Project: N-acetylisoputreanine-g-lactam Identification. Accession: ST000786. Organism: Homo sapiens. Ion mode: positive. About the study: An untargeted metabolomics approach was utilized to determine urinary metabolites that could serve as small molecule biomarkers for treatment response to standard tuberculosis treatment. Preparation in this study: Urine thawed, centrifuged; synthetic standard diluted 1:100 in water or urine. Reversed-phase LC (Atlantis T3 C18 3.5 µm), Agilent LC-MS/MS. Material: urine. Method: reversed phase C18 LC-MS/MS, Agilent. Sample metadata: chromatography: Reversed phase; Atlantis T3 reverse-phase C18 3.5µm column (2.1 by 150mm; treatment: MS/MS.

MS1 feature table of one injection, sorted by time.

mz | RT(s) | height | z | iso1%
209.127 | 1364 | 1.3e3 | - | -
189.051 | 1365 | 2.4e3 | - | -
100.934 | 1365 | 1.9e3 | - | -
112.111 | 1365 | 1.5e3 | - | -
87.089 | 1365 | 2.1e3 | - | -
183.064 | 1367 | 2.9e3 | - | -
183.146 | 1367 | 1.8e3 | - | -
201.161 | 1367 | 2.2e3 | - | -
153.072 | 1367 | 1.8e3 | - | -
201.016 | 1367 | 1.3e3 | - | -
129.103 | 1368 | 2.2e3 | - | -
97.039 | 1368 | 1.3e3 | - | -
158.975 | 1369 | 2.0e3 | - | -
168.067 | 1369 | 1.8e3 | - | -
216.000 | 1369 | 1.3e3 | - | -
89.063 | 1369 | 1.9e3 | - | -
98.064 | 1369 | 1.3e3 | - | -
160.144 | 1370 | 1.7e3 | - | -
212.970 | 1371 | 2.9e3 | - | -
138.059 | 1371 | 2.0e3 | - | -
131.074 | 1371 | 1.3e3 | - | -
181.070 | 1371 | 2.1e3 | - | -
129.016 | 1372 | 1.8e3 | - | -
100.540 | 1372 | 1.4e3 | - | -
146.084 | 1373 | 2.3e3 | - | -
160.140 | 1373 | 1.4e3 | - | -
239.147 | 1373 | 1.4e3 | - | -
183.068 | 1374 | 2.7e3 | - | -
152.101 | 1375 | 2.6e3 | - | -
183.149 | 1375 | 1.8e3 | - | -
255.030 | 1376 | 1.8e3 | - | -
113.052 | 1376 | 1.7e3 | - | -
118.015 | 1377 | 2.0e3 | - | -
127.041 | 1377 | 1.7e3 | - | -
91.042 | 1377 | 1.6e3 | - | -
132.967 | 1377 | 1.5e3 | - | -
107.024 | 1377 | 1.4e3 | - | -
61.299 | 1377 | 1.4e3 | - | -
145.050 | 1378 | 2.8e3 | - | -
202.053 | 1378 | 1.6e3 | - | -
